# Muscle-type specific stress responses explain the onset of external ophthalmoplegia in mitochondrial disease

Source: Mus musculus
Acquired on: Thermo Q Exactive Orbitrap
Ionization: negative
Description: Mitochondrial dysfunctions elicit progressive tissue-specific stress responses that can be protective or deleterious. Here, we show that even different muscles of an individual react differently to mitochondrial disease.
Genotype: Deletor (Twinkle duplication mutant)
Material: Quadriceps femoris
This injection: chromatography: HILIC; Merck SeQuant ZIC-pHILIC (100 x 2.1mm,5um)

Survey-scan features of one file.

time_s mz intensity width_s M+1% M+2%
277 60.994 3.8e7 5 - -
279 61.997 1.5e7 5 - -
285 60.993 1.2e9 13 1 1
286 100.986 1.0e7 16 - -
288 60.009 4.7e7 11 - -
288 89.025 4.4e7 12 - -
289 60.993 1.2e9 13 - -
292 60.009 4.8e7 12 - -
296 89.025 1.9e8 9 3 -
297 61.996 1.5e7 23 - -
302 60.993 1.0e9 5 - -
302 89.025 3.0e8 5 - -
304 60.993 1.1e9 8 - -
305 89.025 3.4e8 3 - -
305 112.052 1.0e7 3 - -
306 60.993 1.1e9 5 - -
306 100.986 9.9e6 9 - -
309 60.993 1.1e9 5 - -
309 112.052 1.1e7 5 7 -
312 112.052 9.6e6 7 - -
313 60.993 1.0e9 8 1 -
313 89.025 7.1e8 12 3 -
314 60.009 4.1e7 5 2 -
318 89.025 7.5e8 6 3 -
320 60.993 9.6e8 5 1 -
324 60.993 9.6e8 9 1 -
324 60.009 3.8e7 9 - -
326 89.025 9.5e8 9 - -
328 89.025 1.1e9 8 3 -
328 164.072 1.7e7 19 10 -
330 135.066 1.3e7 5 - -
331 60.993 8.3e8 5 - -
332 60.009 3.6e7 8 - -
333 60.993 9.1e8 6 - -
333 90.028 3.7e7 6 - -
334 89.025 1.4e9 6 0 -
335 89.025 1.3e9 5 0 -
338 60.993 8.4e8 13 - -
338 135.066 3.5e7 13 5 1
342 91.040 1.3e7 15 4 -
344 89.025 1.5e9 12 3 -
346 89.047 9.4e6 6 - -
347 60.993 8.0e8 7 - -
349 89.025 1.6e9 5 - -
349 60.993 7.5e8 6 - -
353 90.028 5.9e7 7 2 -
353 89.047 1.1e7 9 - -
354 60.009 2.6e7 7 - -
355 89.002 1.1e7 14 - -
359 89.025 1.9e9 14 3 1
361 60.993 6.9e8 10 1 -
361 135.031 2.4e7 8 8 -
361 157.013 1.0e7 10 9 -
363 60.992 2.1e7 5 - -
365 135.031 2.5e7 10 7 -
365 157.013 9.9e6 9 - -
366 89.025 2.0e9 9 3 -
367 187.042 2.9e7 57 8 3
369 89.025 1.7e9 10 - -
370 60.993 8.2e8 6 - -
370 61.988 6.3e7 3 - -
371 89.025 1.0e9 6 - -
371 60.009 4.0e7 12 1 -
373 60.993 9.1e8 5 1 -
373 61.988 1.1e8 8 - -
373 130.087 9.6e6 5 - -
374 59.014 2.0e7 9 3 2
375 59.014 1.9e7 12 3 -
377 60.993 9.7e8 6 1 1
377 59.025 1.9e7 10 - -
377 103.016 1.1e7 8 3 -
378 60.993 1.1e9 8 1 1
378 60.009 4.7e7 8 2 -
380 103.015 1.2e7 15 - -
381 89.025 1.8e8 5 - -
382 130.087 4.0e7 14 7 -
383 60.009 4.9e7 8 - -
384 60.993 1.1e9 6 1 1
384 89.025 1.4e8 7 - -
388 60.009 4.6e7 8 2 -
388 128.035 3.6e7 10 6 1
390 60.993 1.1e9 5 1 -
390 89.025 1.2e8 12 3 -
392 89.025 1.1e8 3 4 -
394 60.993 1.1e9 5 1 -
397 60.009 4.8e7 3 1 -
398 60.993 1.2e9 13 1 -
401 60.993 1.1e9 7 1 -
403 60.009 5.2e7 12 - -
405 62.997 9.5e6 17 - -
406 89.025 9.9e7 10 - -
409 60.009 5.1e7 8 1 1
411 89.025 9.0e7 5 - -
411 60.009 5.1e7 3 - -
411 130.087 1.7e7 8 - -
412 60.993 1.1e9 6 - -
413 130.087 1.9e7 14 8 -
414 60.009 5.3e7 6 - -
417 60.994 1.3e7 10 - -
417 60.991 1.0e7 23 - -
